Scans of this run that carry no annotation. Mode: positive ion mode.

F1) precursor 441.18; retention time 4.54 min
m/z	relative abundance %
229.086	42.3
243.101	45.2
245.117	35.7
257.116	36.6
271.097	44.9
271.130	44.8
273.113	36.1
285.113	47.6
289.108	39.5
299.092	35.5
299.128	50.2
303.123	37.9
313.107	39.1
317.103	49.3
327.123	46.7
331.119	52.3
341.140	38.0
345.095	38.1
345.136	48.5
359.150	53.1
363.106	47.9
363.145	35.5
377.121	52.8
387.143	39.6
391.148	35.1
405.161	42.5
423.176	49.1
441.177	100.0

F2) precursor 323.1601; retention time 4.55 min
m/z	relative abundance %
84.045	19.6
116.071	2.5
120.081	100.0
121.065	6.9
131.049	3.5
144.066	7.5
163.076	6.1
180.102	59.4
186.091	4.6
246.113	5.5
249.088	3.6
291.134	3.5
305.144	2.0
306.133	7.1
323.159	7.7

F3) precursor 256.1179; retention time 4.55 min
m/z	relative abundance %
108.044	18.2
122.060	8.2
124.076	2.1
136.076	4.1
150.055	17.6
154.086	7.4
164.071	12.5
182.081	100.0
192.066	8.4
196.097	18.5
206.081	3.4
224.092	24.4
238.107	2.5
256.117	34.6

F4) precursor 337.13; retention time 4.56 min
m/z	relative abundance %
157.101	21.3
173.096	18.8
182.082	18.4
185.096	17.4
185.132	16.8
189.090	20.9
199.112	17.9
203.106	21.7
213.091	21.3
213.127	17.8
215.107	16.6
227.107	19.1
229.122	18.5
231.100	26.2
245.118	25.4
259.098	16.6
273.116	30.8
273.149	22.6
277.113	23.6
291.125	35.5
301.109	17.2
301.144	24.3
305.112	37.9
305.149	39.1
319.122	36.0
319.158	33.1
320.150	15.9
337.133	100.0

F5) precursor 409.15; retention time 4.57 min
m/z	relative abundance %
173.096	17.8
201.090	16.8
211.113	17.6
213.091	19.2
215.107	22.7
225.091	18.6
239.107	21.7
243.101	18.5
257.117	24.6
267.102	21.8
271.098	18.3
271.132	18.5
285.112	29.5
299.128	31.3
303.123	24.4
313.107	24.9
317.140	18.2
327.123	20.4
331.120	32.2
345.135	37.3
349.131	18.6
359.119	21.2
363.146	27.7
373.128	32.8
377.129	34.9
391.143	37.2
391.185	18.8
409.152	100.0

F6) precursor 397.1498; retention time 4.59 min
m/z	relative abundance %
157.101	24.2
173.096	30.4
185.096	24.3
213.092	29.0
215.107	28.3
217.086	27.3
227.107	35.7
229.122	26.5
231.102	25.4
241.123	24.8
245.118	38.1
255.102	28.7
259.096	29.7
259.133	23.1
273.112	44.0
287.128	37.9
291.124	30.0
301.107	39.1
315.123	39.5
319.119	42.7
333.135	47.0
337.134	26.2
347.116	37.7
351.146	36.3
361.127	39.5
365.132	39.5
379.139	60.0
397.150	100.0

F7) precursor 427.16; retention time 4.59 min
m/z	relative abundance %
187.076	52.8
201.091	41.7
213.092	44.5
215.107	66.9
229.087	46.2
229.123	48.3
239.109	51.9
243.102	64.3
247.096	43.0
257.118	49.6
261.110	46.3
269.117	43.6
271.097	58.8
285.112	67.3
289.108	47.9
303.123	65.1
313.107	65.9
317.104	45.8
331.118	91.2
345.135	69.4
349.131	70.0
359.111	59.9
363.146	63.7
377.125	47.6
391.141	75.1
395.142	51.4
409.150	81.9
427.156	100.0

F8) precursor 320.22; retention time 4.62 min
m/z	relative abundance %
85.065	3.6
105.034	17.2
134.060	2.7
142.123	100.0
162.092	98.1
256.135	2.1
260.201	4.8
288.124	2.8
288.196	2.3
302.141	4.3
302.215	3.5

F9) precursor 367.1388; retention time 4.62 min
m/z	relative abundance %
150.055	27.3
157.101	19.4
173.096	23.2
187.112	19.1
199.112	21.3
201.091	21.4
215.107	30.4
229.086	18.7
229.122	25.8
243.100	30.4
243.138	19.2
257.117	24.1
261.113	26.3
271.096	27.2
275.129	26.5
285.113	22.4
289.109	24.4
303.124	40.4
307.121	23.8
317.108	23.4
321.135	27.3
331.118	33.3
331.155	26.6
335.122	54.4
335.161	34.4
349.132	57.8
349.172	31.4
367.141	100.0

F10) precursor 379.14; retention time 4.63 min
m/z	relative abundance %
157.101	15.8
171.117	15.9
173.096	18.6
199.112	16.2
213.091	16.3
215.107	16.4
227.106	22.3
229.121	16.2
241.085	16.0
241.123	19.6
245.116	16.3
255.102	22.2
269.117	20.2
273.113	24.5
287.130	23.3
297.148	16.3
301.110	21.9
315.124	29.1
315.160	20.9
319.122	22.1
333.135	31.4
343.118	21.5
343.156	27.7
347.122	34.5
347.161	38.6
361.131	39.6
361.171	36.8
379.141	100.0

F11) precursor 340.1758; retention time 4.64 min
m/z	relative abundance %
80.050	9.1
88.039	50.6
95.086	25.4
102.055	9.1
119.086	6.4
126.055	6.5
145.101	3.7
152.071	7.7
155.107	6.2
157.101	6.2
161.096	10.4
173.096	4.3
174.128	4.0
175.112	9.4
191.107	8.1
193.122	5.7
202.123	19.0
203.107	11.0
220.133	7.4
221.118	3.8
230.118	9.8
234.149	7.0
248.128	11.8
262.143	11.2
280.154	56.4
308.149	5.7
322.165	7.7
340.176	100.0

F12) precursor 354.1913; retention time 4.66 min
m/z	relative abundance %
94.065	14.6
95.086	11.5
102.055	17.4
119.085	2.8
140.071	5.1
145.101	2.9
154.086	6.8
166.086	2.8
173.096	2.6
180.102	5.2
188.106	2.7
205.123	3.6
216.138	7.2
220.134	3.9
234.149	5.7
248.164	2.5
262.144	2.5
276.087	2.9
276.124	2.7
276.156	2.5
294.169	100.0
308.186	2.5
322.129	5.2
336.108	5.5
336.145	5.2
336.181	3.0
337.130	2.5
354.192	89.3

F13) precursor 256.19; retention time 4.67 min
m/z	relative abundance %
122.060	3.1
136.076	5.2
150.055	2.1
164.071	9.3
168.102	2.7
192.066	36.7
196.097	20.6
224.092	100.0
238.180	5.8
256.191	27.0

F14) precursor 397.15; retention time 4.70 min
m/z	relative abundance %
157.101	25.3
185.096	29.6
187.112	26.1
201.091	26.2
203.107	25.4
213.091	28.1
215.106	28.7
227.107	32.5
229.122	29.1
231.102	32.0
241.086	24.9
245.117	30.6
255.101	38.1
259.096	34.8
273.112	53.0
287.128	37.5
301.107	51.5
305.139	26.0
315.122	39.9
319.119	51.5
333.134	59.6
337.132	29.1
347.114	32.8
351.145	35.6
361.129	47.1
365.132	58.2
379.138	57.2
397.150	100.0

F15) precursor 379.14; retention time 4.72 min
m/z	relative abundance %
157.101	13.1
185.096	16.8
187.111	12.9
199.112	13.2
213.091	14.2
215.106	12.8
227.107	21.1
229.122	16.6
241.086	12.0
241.123	20.3
255.100	17.7
255.137	14.7
269.118	14.2
271.133	13.0
273.113	20.7
287.130	16.9
301.109	21.1
315.124	27.8
315.160	18.6
319.124	15.6
333.135	20.6
343.118	18.3
343.153	14.6
347.120	24.8
347.160	34.3
361.132	35.8
361.171	26.5
379.141	100.0

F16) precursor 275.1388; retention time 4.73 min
m/z	relative abundance %
101.060	2.7
200.094	2.5
212.107	11.6
214.125	2.5
228.089	27.1
229.098	31.7
229.134	7.7
239.118	3.8
240.102	3.1
242.105	42.2
257.129	100.0
275.138	47.7

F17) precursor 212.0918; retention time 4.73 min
m/z	relative abundance %
81.070	6.7
84.081	2.5
88.040	2.6
96.081	2.4
109.065	4.0
124.076	40.7
138.091	2.2
141.091	5.0
152.070	11.8
152.107	2.1
156.102	23.8
162.055	5.0
167.071	2.0
170.118	2.1
180.066	8.2
180.102	2.7
184.097	100.0
194.027	2.1
194.118	3.0
212.092	52.3

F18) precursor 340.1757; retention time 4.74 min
m/z	relative abundance %
80.050	15.6
88.039	17.5
101.060	47.0
115.075	66.0
133.086	38.3
166.086	14.6
202.122	46.1
204.102	15.9
206.118	17.6
220.133	14.9
230.116	14.2
234.112	15.9
248.091	15.2
248.127	22.1
262.108	30.6
262.144	42.7
276.125	14.7
280.119	25.6
280.154	100.0
290.103	23.2
290.139	14.2
294.135	18.1
308.113	43.5
308.150	21.4
322.130	45.5
322.166	24.1
323.150	17.6
340.176	98.7

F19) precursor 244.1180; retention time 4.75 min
m/z	relative abundance %
124.076	10.9
152.071	5.7
156.102	6.2
184.097	51.3
212.092	100.0

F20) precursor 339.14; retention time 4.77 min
m/z	relative abundance %
138.055	35.2
145.101	40.2
157.101	50.6
159.081	39.0
159.117	38.1
161.096	34.4
173.096	57.2
175.112	34.7
177.091	42.4
187.112	44.9
189.091	35.1
191.107	33.8
201.091	52.8
215.107	66.1
219.100	48.2
229.122	44.2
233.116	47.1
243.101	60.7
247.098	39.3
247.132	35.3
257.117	41.0
261.113	77.4
275.128	65.7
279.126	47.4
293.139	54.3
303.122	67.0
307.128	86.9
321.136	100.0

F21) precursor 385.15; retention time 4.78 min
m/z	relative abundance %
173.096	53.6
187.112	45.8
191.106	39.4
201.091	58.2
203.107	46.8
205.086	40.4
215.107	49.8
217.087	42.9
219.101	43.7
229.086	54.1
233.117	41.4
243.101	59.6
245.117	40.3
247.095	51.6
261.112	77.9
271.096	45.7
275.092	43.4
275.127	48.5
279.122	42.8
289.107	100.0
303.123	61.3
307.118	85.9
317.102	43.5
321.135	60.8
335.114	54.7
349.128	42.9
353.125	47.2
367.138	65.0

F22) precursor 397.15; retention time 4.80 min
m/z	relative abundance %
173.096	27.1
177.091	24.3
187.112	26.1
199.111	25.2
201.091	25.7
203.106	25.7
213.092	33.3
215.107	34.1
227.107	31.7
231.102	35.4
245.117	29.7
255.101	34.8
259.095	29.5
273.112	46.9
287.092	26.8
287.128	35.7
291.123	32.4
301.107	42.9
315.123	29.2
319.119	54.3
333.135	51.0
337.131	29.2
347.115	33.3
351.144	31.1
361.125	30.4
365.130	44.3
379.136	57.3
397.150	100.0

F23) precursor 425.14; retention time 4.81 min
m/z	relative abundance %
215.106	30.1
227.107	33.2
241.086	34.3
241.122	33.0
255.101	29.3
257.117	31.6
259.097	28.3
273.113	29.1
287.096	27.9
287.128	27.3
301.107	39.8
301.143	28.9
315.123	39.7
329.102	37.1
343.156	27.0
347.112	37.3
361.127	44.1
361.172	29.2
365.121	27.6
375.150	27.0
379.139	33.2
389.115	30.3
389.166	33.7
393.116	34.7
393.170	28.0
407.127	39.7
407.183	30.5
425.143	100.0

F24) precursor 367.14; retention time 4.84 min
m/z	relative abundance %
157.102	22.7
171.116	22.8
173.096	27.1
187.112	23.6
201.091	29.3
203.107	21.0
215.107	32.1
229.086	22.2
229.122	28.4
243.101	34.9
257.116	29.3
261.113	28.2
271.096	25.5
275.129	33.1
289.108	35.5
289.143	21.0
303.123	46.7
303.159	20.9
307.122	24.8
317.104	26.0
321.135	35.8
331.118	28.0
331.154	22.6
335.121	56.9
335.160	33.3
349.131	53.4
349.169	28.2
367.141	100.0

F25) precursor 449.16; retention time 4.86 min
m/z	relative abundance %
84.045	49.4
111.044	46.8
144.066	56.9
200.024	69.4
218.034	59.2
237.089	52.8
253.122	48.8
269.116	59.0
281.078	87.0
306.096	72.7
325.108	45.9
325.143	50.1
343.118	53.5
353.104	50.9
353.141	55.0
357.136	72.7
367.155	53.9
371.156	66.9
385.124	69.6
389.126	49.6
399.148	59.5
403.140	56.6
413.164	59.8
417.168	100.0
419.146	65.7
431.135	91.3
431.185	87.5
447.348	58.5

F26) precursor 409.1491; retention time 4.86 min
m/z	relative abundance %
199.112	15.0
215.107	18.1
225.092	13.7
227.107	14.6
229.122	15.7
239.108	18.5
241.123	15.8
243.101	17.2
257.117	20.4
267.102	16.8
271.132	16.5
285.112	28.9
299.128	25.1
303.123	16.6
313.107	21.4
317.140	16.2
327.124	18.1
331.119	29.6
345.134	31.9
349.133	19.5
359.114	21.4
363.143	24.0
373.125	23.9
373.171	14.4
377.126	29.8
391.136	44.0
391.182	14.6
409.151	100.0

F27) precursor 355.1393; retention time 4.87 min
m/z	relative abundance %
133.101	38.0
161.096	42.7
173.096	52.4
175.076	42.2
177.091	39.6
187.112	47.0
189.091	65.2
203.107	59.4
213.091	42.1
215.107	40.0
217.086	58.8
217.122	53.5
231.102	100.0
231.137	39.0
245.117	52.2
249.111	53.3
259.096	67.3
263.130	37.9
273.114	45.4
277.110	94.8
291.125	73.9
305.101	56.2
309.138	43.2
319.120	67.9
319.156	38.1
323.120	47.3
337.133	79.8
355.140	90.8

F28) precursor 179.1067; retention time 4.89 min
m/z	relative abundance %
79.054	1.8
81.070	1.7
91.054	5.8
93.070	8.9
95.049	3.4
95.085	1.7
105.070	12.1
107.086	21.6
109.065	2.4
109.101	2.7
116.002	2.0
119.049	3.3
119.086	9.0
121.065	4.9
123.044	2.1
123.080	1.8
123.117	1.6
133.065	3.5
133.101	41.9
135.117	3.2
136.047	3.1
137.060	3.9
137.096	3.9
151.076	3.0
151.112	4.1
161.060	3.0
161.096	24.6
179.107	100.0

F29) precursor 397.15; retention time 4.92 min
m/z	relative abundance %
138.055	36.5
173.096	27.2
185.096	29.7
187.112	27.7
201.091	27.1
203.106	29.7
213.091	36.8
215.107	31.2
227.107	36.7
229.122	36.0
231.101	44.0
245.117	33.0
255.102	29.6
259.095	31.7
273.112	52.6
287.128	32.2
291.123	35.1
301.107	49.1
315.123	37.6
319.119	51.0
333.134	54.8
337.130	31.3
347.114	40.2
351.143	34.7
361.129	44.5
365.132	41.9
379.137	56.9
397.147	100.0

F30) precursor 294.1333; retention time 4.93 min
m/z	relative abundance %
110.061	3.2
111.044	3.0
124.076	3.2
138.091	9.9
139.039	5.1
150.091	34.8
174.092	3.2
188.108	4.9
202.087	3.5
202.122	7.4
204.103	3.9
206.119	3.6
216.104	4.5
220.096	6.4
230.117	10.8
234.077	2.8
234.112	10.5
234.151	2.7
244.098	2.7
248.130	10.2
258.112	37.2
262.072	3.0
262.107	10.7
262.146	7.8
276.123	77.2
276.159	5.2
276.231	5.5
294.134	100.0

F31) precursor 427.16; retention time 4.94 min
m/z	relative abundance %
173.096	47.1
187.075	47.4
201.091	50.9
213.092	47.2
215.108	61.5
229.085	45.7
241.123	51.4
243.101	67.0
257.117	63.5
259.133	47.4
271.096	87.3
285.112	75.7
289.107	63.8
299.091	49.6
303.122	86.5
313.107	65.4
317.103	53.6
317.139	62.3
331.118	100.0
345.134	84.8
349.129	85.7
359.110	48.0
363.146	73.5
377.124	55.6
381.157	45.8
391.137	55.4
395.139	64.4
409.150	92.8

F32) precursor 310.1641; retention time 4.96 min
m/z	relative abundance %
148.075	2.8
190.087	2.0
190.123	22.3
204.103	2.1
218.083	2.8
218.118	44.5
220.098	5.0
220.133	2.2
232.097	4.3
236.093	2.0
236.128	2.2
246.113	100.0
250.108	4.2
250.143	2.6
260.091	2.7
264.123	8.4
278.103	8.5
278.138	68.4
292.118	8.4
292.155	3.5
310.164	72.1

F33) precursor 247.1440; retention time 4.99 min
m/z	relative abundance %
131.085	3.4
147.056	3.0
147.091	2.5
148.112	3.7
157.100	2.5
159.081	2.8
159.117	5.3
169.086	2.7
173.096	2.4
174.091	14.6
174.128	12.4
176.107	5.5
176.143	2.3
184.113	3.2
187.074	2.6
187.111	5.4
188.107	4.6
200.095	3.3
201.126	3.3
202.085	2.6
202.123	100.0
204.139	3.0
212.107	8.4
215.119	5.0
218.105	2.7
229.133	4.4
230.118	35.4
247.145	80.2

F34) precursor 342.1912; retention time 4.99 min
m/z	relative abundance %
75.044	12.4
79.054	2.3
81.070	2.5
84.045	29.2
91.054	4.9
93.070	73.5
95.049	3.8
95.086	2.3
107.086	2.3
111.081	11.2
116.071	41.2
121.101	42.7
139.112	2.7
140.107	2.2
144.066	65.4
149.097	4.0
158.081	14.9
159.065	12.0
176.092	100.0
195.065	3.1
247.097	2.0
279.121	3.1
292.117	3.3
307.116	2.9
310.127	3.9
324.143	3.4
325.128	3.8
342.190	18.3

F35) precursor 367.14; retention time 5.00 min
m/z	relative abundance %
157.101	20.7
173.096	26.9
187.112	21.5
201.091	21.4
215.107	26.7
229.086	21.9
229.122	23.7
243.101	36.6
243.138	23.0
257.117	27.5
261.113	27.5
271.097	26.3
271.133	20.9
275.129	24.4
281.201	26.7
285.112	19.4
285.148	25.2
289.108	35.3
303.124	36.9
303.159	20.5
321.134	30.8
331.117	27.6
331.155	24.7
335.120	36.1
335.160	28.8
349.130	45.7
349.168	26.0
367.139	100.0

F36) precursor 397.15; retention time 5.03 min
m/z	relative abundance %
173.096	27.8
185.096	28.3
203.106	27.9
215.107	30.8
217.086	30.0
227.107	32.4
229.122	30.5
231.102	36.4
241.087	30.1
245.118	35.7
255.102	32.9
259.095	32.7
273.112	56.2
287.092	29.9
287.128	35.5
291.123	33.9
301.107	44.4
301.143	32.2
305.139	31.0
315.123	36.5
319.119	58.2
333.134	46.5
347.114	37.4
351.146	33.6
361.127	33.4
365.126	45.6
379.137	62.7
397.146	100.0

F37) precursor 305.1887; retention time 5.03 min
m/z	relative abundance %
84.081	35.5
132.084	100.0
185.096	2.0
199.112	2.6
202.123	4.1
245.127	3.0
259.134	2.5
260.129	2.6
273.123	7.9
287.131	2.4
305.188	19.5

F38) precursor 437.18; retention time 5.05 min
m/z	relative abundance %
211.113	40.5
227.107	38.0
239.108	38.7
241.123	41.4
253.123	44.9
267.101	41.5
281.117	39.8
295.132	50.9
299.127	45.7
313.110	49.8
313.139	43.8
327.123	51.2
327.159	37.3
331.120	41.9
341.105	37.7
341.141	54.4
355.155	48.5
359.111	53.3
359.155	46.1
373.124	62.8
373.174	49.3
387.151	40.1
391.134	42.2
401.123	37.6
401.166	51.2
405.167	100.0
419.135	65.1
419.183	66.0

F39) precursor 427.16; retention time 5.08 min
m/z	relative abundance %
185.096	43.1
199.112	44.2
201.091	47.0
215.107	47.2
229.122	47.7
241.124	54.0
243.101	64.1
257.117	55.1
271.096	77.8
275.128	43.7
285.112	61.7
289.107	56.0
299.091	49.9
299.128	47.1
303.123	80.2
313.106	63.8
317.106	52.8
317.137	54.3
331.118	100.0
335.113	48.6
345.133	54.1
349.130	83.4
359.110	47.7
363.146	68.8
377.123	55.3
391.135	50.5
395.137	50.3
409.148	59.3

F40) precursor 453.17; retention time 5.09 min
m/z	relative abundance %
109.065	42.8
215.106	39.7
227.107	45.7
241.122	42.8
257.119	38.9
267.082	81.9
269.119	51.0
283.135	50.2
285.114	38.4
297.114	53.6
301.142	38.7
311.129	55.6
315.125	48.2
329.141	66.5
339.125	52.2
343.121	56.0
357.136	58.5
361.128	42.7
371.153	52.4
375.147	58.3
385.130	39.6
389.165	47.1
393.159	40.0
403.144	49.5
417.154	58.1
421.155	100.0
435.170	83.2
447.347	56.4

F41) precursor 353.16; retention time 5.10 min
m/z	relative abundance %
157.101	45.1
173.096	44.0
187.112	40.3
201.091	44.7
201.127	36.6
203.107	35.1
215.107	53.6
219.102	34.2
229.086	44.3
229.122	65.9
233.116	35.3
243.102	35.8
243.139	39.8
247.095	42.2
247.133	58.6
257.117	50.7
261.110	42.5
271.133	41.3
275.092	41.3
275.128	55.8
289.144	72.5
307.118	35.2
307.154	42.3
317.139	67.2
321.143	51.1
335.113	43.0
335.151	92.8
353.163	100.0

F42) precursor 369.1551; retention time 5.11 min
m/z	relative abundance %
109.065	36.3
157.101	37.6
159.081	40.2
173.096	45.2
177.091	39.2
185.096	37.5
187.112	38.0
189.091	40.4
199.112	43.5
203.107	49.7
217.086	43.9
217.122	51.7
227.107	49.5
229.122	37.9
231.101	63.2
245.117	74.9
259.095	39.4
259.134	41.9
273.112	85.1
287.128	55.4
291.122	73.0
305.138	67.1
309.136	37.4
319.119	47.7
333.134	54.9
337.135	48.8
351.145	80.4
369.160	100.0

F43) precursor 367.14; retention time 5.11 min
m/z	relative abundance %
171.117	24.7
173.096	27.5
187.076	24.5
187.112	28.3
201.091	34.0
203.107	26.4
215.107	38.3
229.086	25.2
229.122	34.4
243.101	38.9
243.138	28.3
247.095	23.6
257.117	36.5
261.113	41.1
271.097	24.1
275.129	31.4
289.108	40.7
303.123	37.0
303.159	30.0
317.104	24.8
321.134	31.7
331.117	31.7
331.154	40.7
335.119	37.6
335.159	30.5
349.129	45.6
349.167	38.5
367.140	100.0

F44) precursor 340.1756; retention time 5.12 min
m/z	relative abundance %
80.050	24.8
88.039	8.0
95.086	44.8
119.086	16.8
133.101	18.2
140.071	13.5
147.081	9.9
147.117	11.5
155.107	11.0
157.101	8.6
161.096	17.8
166.086	15.6
174.128	7.5
175.112	44.6
179.107	10.0
202.123	31.7
203.107	40.2
205.122	10.8
207.138	20.0
230.118	13.1
234.149	22.6
235.133	9.0
248.128	8.8
262.144	24.4
280.154	12.0
294.169	83.7
308.149	13.4
340.176	100.0

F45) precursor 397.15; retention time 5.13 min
m/z	relative abundance %
187.112	27.7
199.112	27.9
213.092	33.0
215.107	31.1
227.107	39.3
229.122	29.0
231.102	44.9
245.116	30.3
255.102	34.0
259.095	34.7
273.112	48.9
287.092	25.8
287.128	38.6
291.123	28.0
301.107	48.4
301.144	28.1
315.123	42.5
315.158	27.1
319.118	53.9
333.134	45.8
337.130	26.8
347.112	33.1
351.145	39.8
361.126	35.4
365.127	49.6
379.135	56.4
379.179	31.4
397.149	100.0

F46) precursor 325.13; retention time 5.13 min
m/z	relative abundance %
145.101	22.4
157.101	23.1
159.081	31.7
159.118	21.5
173.096	34.2
177.091	24.8
187.075	27.9
187.112	21.7
191.107	26.0
201.091	36.6
203.107	24.1
205.085	29.3
205.122	23.9
215.107	26.1
219.101	39.7
229.087	25.2
229.122	24.7
233.115	24.5
247.096	46.2
261.112	38.2
261.148	23.3
265.112	23.0
279.123	43.1
289.143	28.1
293.104	25.0
307.118	37.4
307.156	29.7
325.127	100.0

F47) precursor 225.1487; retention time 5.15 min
m/z	relative abundance %
81.070	3.7
85.029	100.0
95.086	2.3
99.044	5.0
107.086	8.0
109.065	2.8
109.101	2.3
121.101	7.4
123.081	2.2
123.117	57.4
125.096	6.3
139.112	4.8
149.096	4.8
151.075	10.3
167.107	7.3
183.138	3.3
207.138	85.0
225.149	23.4

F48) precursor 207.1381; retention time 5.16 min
m/z	relative abundance %
81.070	2.8
85.029	100.0
119.086	3.7
123.117	44.8
133.101	2.1
147.081	4.3
151.076	3.7
161.096	4.7
174.104	6.2
189.127	75.4
207.138	45.1

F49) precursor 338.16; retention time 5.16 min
m/z	relative abundance %
88.039	100.0
93.070	5.4
95.086	5.7
111.080	6.0
119.086	5.1
145.101	5.1
159.080	5.7
173.096	19.8
200.107	6.7
201.091	15.8
218.082	5.4
218.117	5.5
233.118	6.3
246.076	6.1
246.112	5.8
260.092	6.9
260.128	9.0
278.103	10.1
278.139	11.9
288.124	6.5
292.156	6.6
306.098	11.7
306.134	12.5
320.115	10.1
320.150	12.9
320.188	5.0
321.134	5.3
338.160	49.6

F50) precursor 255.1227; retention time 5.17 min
m/z	relative abundance %
91.054	11.1
105.070	8.8
107.086	11.6
117.070	35.5
119.086	16.9
121.065	8.1
121.101	8.2
131.086	57.1
133.101	10.2
135.080	17.7
145.065	11.4
149.096	24.0
159.081	51.3
161.060	9.6
161.096	16.0
163.075	22.9
177.091	100.0
181.050	7.8
181.086	10.0
187.075	41.1
191.107	52.4
195.102	28.3
205.086	44.1
209.117	12.5
219.102	15.2
223.097	32.9
237.112	31.3
255.120	12.7

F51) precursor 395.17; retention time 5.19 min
m/z	relative abundance %
157.101	32.1
199.112	31.9
211.112	37.2
215.107	36.8
229.122	41.5
243.101	36.4
243.138	35.6
257.117	41.7
271.097	37.1
271.133	50.7
285.112	31.4
285.149	33.3
289.109	31.5
299.128	49.3
303.124	40.6
313.143	37.9
317.103	33.8
317.140	42.2
331.119	34.1
331.155	58.7
345.138	35.0
349.126	32.1
359.150	53.2
363.115	30.7
363.154	52.1
377.123	37.1
377.163	70.0
395.174	100.0

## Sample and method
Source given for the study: environmental samples
Mass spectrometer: Q Exactive
Study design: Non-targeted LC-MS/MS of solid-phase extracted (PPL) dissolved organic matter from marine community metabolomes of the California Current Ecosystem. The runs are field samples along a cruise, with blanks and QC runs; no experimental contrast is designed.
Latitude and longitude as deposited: 34.85 N, 121.44 W
Material: seawater dissolved organic matter
Extract: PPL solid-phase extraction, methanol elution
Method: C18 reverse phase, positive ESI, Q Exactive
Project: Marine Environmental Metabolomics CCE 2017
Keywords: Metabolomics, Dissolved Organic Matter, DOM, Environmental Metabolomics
